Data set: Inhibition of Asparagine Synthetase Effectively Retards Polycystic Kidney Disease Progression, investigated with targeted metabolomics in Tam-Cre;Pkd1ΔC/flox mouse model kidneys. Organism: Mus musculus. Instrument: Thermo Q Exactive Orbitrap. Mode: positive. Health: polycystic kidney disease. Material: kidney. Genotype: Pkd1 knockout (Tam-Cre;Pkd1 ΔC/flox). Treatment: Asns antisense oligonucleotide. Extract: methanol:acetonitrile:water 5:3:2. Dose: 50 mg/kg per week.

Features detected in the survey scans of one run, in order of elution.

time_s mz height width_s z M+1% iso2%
126 223.064 5.5e5 1 - - -
126 409.162 4.3e5 1 1 27 -
126 432.238 2.4e5 2 - - -
126 466.222 1.9e5 1 - - -
126 430.222 1.4e5 1 - - -
126 100.039 9.0e4 2 - - -
126 121.065 7.9e4 3 - - -
126 173.154 6.4e4 1 - - -
126 302.284 2.0e5 1 - - -
126 546.321 1.1e5 2 - - -
126 574.277 6.3e4 2 - - -
126 113.071 1.2e6 2 - - -
126 442.353 1.0e6 1 1 26 -
126 328.137 5.3e5 2 1 30 -
126 582.377 3.2e5 2 - - -
126 833.588 2.5e5 15 - - -
126 151.112 1.9e5 2 - - -
126 411.740 1.8e5 6 - - -
126 177.164 1.7e5 1 - - -
126 135.081 1.5e5 1 - - -
126 109.065 1.3e5 2 - - -
126 601.374 1.1e5 2 - - -
126 195.174 9.9e4 1 - - -
127 302.306 1.2e6 1 1 19 -
127 91.054 9.1e5 2 - - -
127 353.230 7.8e5 1 1 20 -
127 295.227 7.7e5 1 1 18 -
127 76.075 7.4e5 2 - - -
127 580.361 6.6e5 3 1 29 -
127 313.237 4.4e5 1 - - -
127 769.593 4.2e5 14 1 34 -
127 91.055 3.7e5 2 - - -
127 212.237 3.3e5 2 - - -
127 305.312 3.2e5 1 - - -
127 694.465 3.1e5 2 1 36 -
127 303.174 2.5e5 2 - - -
127 151.075 2.3e5 1 - - -
127 821.625 1.8e5 14 - - -
127 76.326 1.8e5 1 - - -
127 676.455 1.7e5 5 1 47 -
127 550.278 1.6e5 2 - - -
127 720.591 1.6e5 4 - - -
127 199.180 1.5e5 18 - - -
127 76.075 1.5e5 2 - - -
127 774.543 1.4e5 8 - - -
127 357.301 1.4e5 6 - - -
127 153.127 1.4e5 2 - - -
127 785.653 1.3e5 8 - - -
127 134.095 6.4e4 1 - - -
127 818.606 1.1e6 15 1 51 -
127 622.408 7.8e5 3 1 35 -
127 206.067 6.6e5 2 - - -
127 750.544 4.9e5 17 1 44 -
127 279.093 4.2e5 2 - - -
127 746.607 3.4e5 12 1 58 -
127 180.138 2.7e5 4 - - -
127 730.539 1.8e5 16 - - -
127 718.575 1.8e5 11 1 42 -
127 99.014 1.7e5 4 - - -
127 796.621 1.4e5 4 - - -
127 515.800 1.3e5 2 - - -
127 415.763 1.1e5 1 - - -
127 796.585 1.1e5 10 - - -
127 706.594 1.1e5 10 - - -
127 431.249 1.0e5 2 - - -
127 419.756 9.6e4 6 - - -
127 774.601 8.9e4 8 - - -
127 203.201 7.0e4 1 - - -
127 271.227 7.0e4 6 - - -
127 403.224 5.9e4 1 - - -
127 84.948 5.4e4 6 - - -
127 764.523 1.4e6 13 1 46 -
127 757.557 3.6e5 13 - - -
127 88.066 3.3e5 9 - - -
127 770.561 2.8e5 14 - - -
127 192.138 1.8e5 1 - - -
127 557.348 1.7e5 2 2 70 -
127 165.091 1.5e5 1 - - -
127 193.122 1.5e5 1 - - -
127 343.281 1.4e5 4 - - -
127 345.227 1.2e5 1 - - -
127 90.008 1.2e5 2 - - -
127 590.058 1.2e5 1 - - -
127 681.494 9.9e4 4 2 58 -
127 742.574 9.9e4 13 - - -
127 152.995 9.9e4 6 - - -
127 84.621 9.5e4 13 - - -
127 195.123 5.3e4 10 - - -
127 834.601 1.1e6 15 1 53 28
127 780.554 8.8e5 14 1 57 -
127 768.589 8.8e5 15 - - -
127 744.591 5.6e5 13 1 42 -
127 793.560 3.5e5 13 1 37 -
127 716.523 2.9e5 19 1 61 -
127 535.335 2.6e5 1 2 75 -
127 573.032 2.5e5 1 - - -
127 84.510 2.5e5 14 - - -
127 90.067 2.2e5 14 - - -
127 87.401 2.0e5 14 - - -
127 813.685 1.8e5 11 - - -
127 815.700 1.7e5 10 1 54 -
127 579.361 1.7e5 1 - - -
127 242.284 1.6e5 3 - - -
127 88.178 1.5e5 14 - - -
127 571.035 1.5e5 1 - - -
127 856.584 1.3e5 11 1 51 -
127 771.609 1.2e5 4 - - -
127 593.017 1.1e5 1 - - -
127 575.029 1.0e5 1 - - -
127 90.179 1.0e5 14 - - -
127 528.410 8.8e4 1 - - -
127 778.538 8.8e4 5 - - -
127 181.122 8.7e4 2 - - -
127 89.008 8.6e4 2 - - -
127 87.512 8.5e4 14 - - -
127 85.395 8.5e4 14 - - -
127 112.520 8.2e4 3 - - -
127 550.351 8.2e4 1 - - -
127 790.623 7.7e4 2 - - -
127 418.280 7.6e4 1 - - -
127 87.177 7.1e4 14 - - -
127 440.358 7.1e4 4 - - -
127 732.555 7.0e4 5 - - -
127 840.589 6.6e4 8 - - -
127 84.952 6.3e4 5 - - -
128 513.322 3.2e5 2 2 49 -
128 795.607 2.3e5 13 - - -
128 409.724 9.3e4 6 - - -
128 702.471 8.3e4 4 - - -
128 200.972 6.9e4 11 - - -
128 698.439 6.4e4 2 - - -
128 491.309 4.3e5 1 2 34 -
128 743.543 2.1e5 15 - - -
128 558.421 1.2e5 2 - - -
128 493.786 1.2e5 2 - - -
128 548.371 1.2e5 2 - - -
128 396.332 9.0e4 2 - - -
128 468.368 8.1e4 1 - - -
128 660.487 7.2e4 4 - - -
128 260.168 1.0e6 2 1 17 7
128 311.185 4.1e5 1 1 16 -
128 469.296 3.0e5 2 2 48 -
128 451.320 9.2e4 1 - - -
128 187.126 7.0e4 8 - - -
129 198.185 6.6e5 2 1 12 -
129 299.183 4.7e5 2 - - -
129 329.005 3.6e5 1 - - -
129 178.123 3.6e5 1 - - -
129 171.138 3.2e5 2 - - -
129 327.008 3.1e5 1 - - -
129 294.228 2.9e5 2 - - -
129 277.201 2.9e5 2 - - -
129 348.326 1.6e5 2 - - -
129 225.196 1.4e5 1 - - -
129 471.773 1.3e5 2 - - -
129 447.283 1.2e5 2 - - -
129 876.532 9.8e4 2 1 64 -
129 301.293 5.4e4 1 - - -
129 110.071 7.2e5 2 - - -
129 832.506 2.0e5 2 - - -
129 449.760 1.3e5 1 - - -
129 334.310 1.1e5 2 - - -
129 90.009 1.0e5 4 - - -
129 322.259 6.7e4 7 - - -
129 500.277 5.9e4 2 - - -
129 387.193 1.1e6 1 1 26 -
129 194.154 6.9e5 2 1 10 -
129 393.286 5.5e5 1 1 21 -
129 742.539 4.7e5 17 - - -
129 376.259 3.1e5 1 - - -
129 791.542 3.1e5 13 - - -
129 266.284 3.0e5 2 1 20 -
129 88.066 2.8e5 6 - - -
129 788.480 2.4e5 1 1 44 -
129 398.241 2.3e5 1 - - -
129 749.531 2.0e5 12 - - -
129 474.358 2.0e5 1 1 38 -
129 384.322 2.0e5 1 - - -
129 550.387 1.9e5 4 1 37 -
129 386.326 1.7e5 2 - - -
129 288.641 1.7e5 3 - - -
129 409.175 1.6e5 1 - - -
129 421.317 1.1e5 1 - - -
129 659.481 1.1e5 5 - - -
129 545.342 8.2e4 2 - - -
129 409.743 6.6e4 4 - - -
129 389.727 5.3e4 3 - - -
129 744.453 2.8e5 2 1 49 -
129 689.559 1.5e5 8 - - -
129 499.280 1.1e5 1 - - -
129 442.338 9.1e4 1 - - -
129 484.384 8.1e4 4 - - -
129 118.050 7.1e4 13 - - -
129 744.546 5.7e4 10 - - -
130 458.254 6.9e5 1 1 27 -
130 494.254 6.2e5 1 1 34 -
130 453.167 1.7e5 1 - - -
130 235.133 1.1e5 2 - - -
130 472.273 8.9e4 3 - - -
130 127.112 7.2e4 3 - - -
